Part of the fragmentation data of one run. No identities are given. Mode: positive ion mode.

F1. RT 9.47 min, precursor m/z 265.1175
Mass: 136.1488, 147.1591, 219.1640, 223.1042, 237.0929, 247.2187
Rel. Int.: 69, 135, 113, 48, 49, 1000

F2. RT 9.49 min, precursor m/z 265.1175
Mass: 84.1083, 136.1541, 147.1194, 219.1437, 223.0966, 237.0404, 247.2022
Rel. Int.: 50, 59, 133, 121, 63, 52, 1000

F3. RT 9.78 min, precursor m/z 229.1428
Mass: 83.1161, 111.0825, 129.1018, 141.1079, 147.0317, 183.0904, 193.1381, 197.0695, 211.1381
Rel. Int.: 41, 71, 383, 43, 413, 47, 107, 100, 1000

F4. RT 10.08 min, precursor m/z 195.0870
Mass: 138.1247, 139.0322, 163.0852, 177.1280
Rel. Int.: 1000, 41, 104, 139

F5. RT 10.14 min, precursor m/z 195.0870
Mass: 135.0776, 138.0808, 139.1100, 149.1194, 151.0372, 163.0094, 165.0301, 167.0694, 177.0706
Rel. Int.: 87, 1000, 55, 57, 45, 151, 89, 55, 217

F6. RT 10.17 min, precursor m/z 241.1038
Mass: 131.1063, 179.0122, 180.0625, 181.0547, 185.0956, 194.0482, 195.0360, 196.0643, 197.0873, 205.1923, 209.0619, 210.9601, 212.0863, 213.0088, 222.1176, 223.0945, 225.1298, 226.0603
Rel. Int.: 127, 92, 250, 311, 79, 189, 297, 75, 269, 117, 935, 141, 120, 264, 343, 1000, 87, 126

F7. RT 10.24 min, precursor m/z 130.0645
Mass: 74.0860, 84.0995, 85.0501, 86.0827, 87.0413, 88.0932, 98.1208, 99.1010, 102.1154, 103.0777, 112.0795
Rel. Int.: 311, 1000, 92, 88, 222, 140, 109, 72, 232, 265, 140

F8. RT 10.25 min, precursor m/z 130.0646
Mass: 70.0841, 74.0581, 84.0661, 85.0806, 86.0108, 86.9526, 88.0583, 99.1064, 101.0905, 112.1406, 113.0576
Rel. Int.: 43, 246, 1000, 74, 104, 224, 187, 74, 63, 200, 132

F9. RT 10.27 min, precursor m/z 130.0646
Mass: 74.1045, 84.0819, 85.0361, 86.0970, 86.9662, 97.1191, 98.0787, 99.0542, 102.1317, 103.0851, 113.0896
Rel. Int.: 347, 1000, 92, 81, 251, 44, 93, 97, 285, 293, 117

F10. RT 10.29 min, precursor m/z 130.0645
Mass: 74.0782, 84.0824, 85.0540, 86.1203, 87.0551, 88.0854, 98.1200, 102.1038, 103.0334, 113.0764
Rel. Int.: 281, 1000, 82, 107, 219, 120, 118, 314, 219, 116

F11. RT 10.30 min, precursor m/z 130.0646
Mass: 74.0891, 84.0803, 86.0466, 87.0115, 102.1098, 103.0654, 112.1281, 113.0953
Rel. Int.: 246, 1000, 115, 244, 272, 216, 217, 125

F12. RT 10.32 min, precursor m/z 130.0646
Mass: 74.0519, 84.0876, 86.0771, 86.9901, 88.0526, 98.1117, 99.1182, 102.1239, 103.0714, 112.1053, 113.1198
Rel. Int.: 228, 1000, 108, 260, 124, 82, 58, 317, 184, 175, 132

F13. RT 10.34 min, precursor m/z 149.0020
Mass: 107.1216, 117.0659, 121.0127, 131.0832
Rel. Int.: 105, 247, 1000, 67

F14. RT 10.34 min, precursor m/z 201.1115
Mass: 111.0475, 129.0441, 147.0325, 155.0332, 159.1365, 168.9753, 173.1471, 183.0692
Rel. Int.: 250, 928, 75, 52, 42, 67, 65, 1000

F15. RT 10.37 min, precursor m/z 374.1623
Mass: 122.0777, 173.1685, 207.1574, 209.1697, 217.1474, 235.1989, 239.1318, 252.2304, 270.2124, 274.1703, 275.1617, 292.1958, 293.1821, 310.2362, 328.2387, 338.2017, 356.1923, 357.1674
Rel. Int.: 253, 74, 234, 61, 108, 1000, 72, 75, 357, 274, 63, 216, 57, 353, 313, 403, 537, 88

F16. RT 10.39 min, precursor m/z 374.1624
Mass: 122.0897, 173.1971, 207.1978, 209.2050, 217.2060, 234.2755, 235.1833, 239.1807, 252.2281, 270.2397, 274.2108, 275.2108, 292.2256, 310.2452, 328.2694, 338.2260, 356.2462, 357.2269
Rel. Int.: 269, 78, 230, 79, 113, 64, 1000, 76, 70, 359, 298, 62, 226, 354, 321, 434, 568, 101

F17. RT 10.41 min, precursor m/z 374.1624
Mass: 122.0818, 173.1763, 207.1755, 209.1895, 217.1608, 235.1955, 239.1699, 252.2551, 267.2031, 270.2520, 274.1584, 275.1560, 292.2143, 310.2232, 328.2510, 338.2401, 356.2247, 357.2329
Rel. Int.: 263, 79, 226, 76, 99, 1000, 82, 72, 49, 349, 257, 57, 195, 342, 308, 423, 571, 95

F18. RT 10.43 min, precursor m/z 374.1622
Mass: 122.0707, 173.1612, 207.1711, 209.1568, 217.1823, 234.2068, 235.1981, 239.1883, 252.2261, 270.2725, 274.1972, 275.1965, 292.2183, 310.2499, 328.2638, 338.2493, 356.2558, 357.2207
Rel. Int.: 250, 67, 225, 75, 105, 65, 1000, 73, 68, 356, 276, 61, 198, 356, 316, 418, 527, 98

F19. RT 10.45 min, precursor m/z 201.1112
Mass: 111.0625, 129.0810, 147.0919, 159.1255, 169.0483, 173.0485, 183.0648
Rel. Int.: 272, 922, 69, 46, 66, 71, 1000

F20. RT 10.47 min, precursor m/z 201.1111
Mass: 111.1161, 129.1209, 147.1247, 159.0831, 169.1094, 173.1666, 183.1385
Rel. Int.: 281, 848, 71, 48, 73, 81, 1000

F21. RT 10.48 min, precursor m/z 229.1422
Mass: 129.1028, 147.1203, 193.1584, 197.1099, 211.1818, 212.2706
Rel. Int.: 390, 468, 126, 59, 1000, 59

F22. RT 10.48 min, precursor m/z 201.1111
Mass: 111.0953, 129.0856, 145.1670, 147.1436, 169.1334, 173.1851, 183.1170
Rel. Int.: 251, 903, 42, 57, 61, 81, 1000

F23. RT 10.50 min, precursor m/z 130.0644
Mass: 74.1063, 84.0623, 85.0222, 86.0130, 86.9847, 88.1162, 98.1012, 102.1384, 103.1215, 112.1090, 113.1464
Rel. Int.: 168, 1000, 54, 96, 203, 107, 69, 301, 48, 140, 94

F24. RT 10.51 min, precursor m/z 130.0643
Mass: 74.0173, 84.0928, 85.1135, 86.0758, 87.0584, 88.1072, 102.1328, 103.1365, 112.0670
Rel. Int.: 216, 1000, 47, 120, 180, 120, 318, 57, 126

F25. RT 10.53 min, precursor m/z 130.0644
Mass: 73.9487, 84.0688, 85.1192, 86.0642, 87.0597, 88.0770, 98.0652, 113.1301
Rel. Int.: 182, 1000, 80, 58, 158, 174, 42, 106

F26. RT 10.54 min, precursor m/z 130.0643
Mass: 74.0034, 84.0731, 84.9978, 86.0829, 86.9702, 99.1215, 102.1425, 112.0480, 113.1063
Rel. Int.: 161, 1000, 60, 131, 264, 43, 350, 200, 184

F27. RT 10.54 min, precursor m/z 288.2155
Mass: 85.0591, 127.1227, 229.1655
Rel. Int.: 410, 171, 1000

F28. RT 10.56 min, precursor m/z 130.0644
Mass: 74.0464, 84.0495, 85.1114, 86.0210, 87.0132, 88.0310, 91.0867, 102.0789, 112.1497, 113.1393
Rel. Int.: 115, 1000, 81, 142, 222, 244, 42, 321, 166, 100

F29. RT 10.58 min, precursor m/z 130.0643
Mass: 74.0996, 84.0831, 85.1181, 86.0571, 87.0124, 112.1524, 113.0362
Rel. Int.: 129, 1000, 103, 109, 210, 132, 100

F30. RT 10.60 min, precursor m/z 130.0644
Mass: 58.0677, 74.1022, 84.0802, 85.0788, 86.1098, 86.9872, 88.1039, 99.0803, 102.1063, 112.0836, 113.0685
Rel. Int.: 44, 78, 1000, 62, 81, 208, 101, 48, 310, 147, 109

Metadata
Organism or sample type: Homo sapiens
Acquired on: LTQ Orbitrap Velos (Thermo Scientific)
Material: maternal plasma
Data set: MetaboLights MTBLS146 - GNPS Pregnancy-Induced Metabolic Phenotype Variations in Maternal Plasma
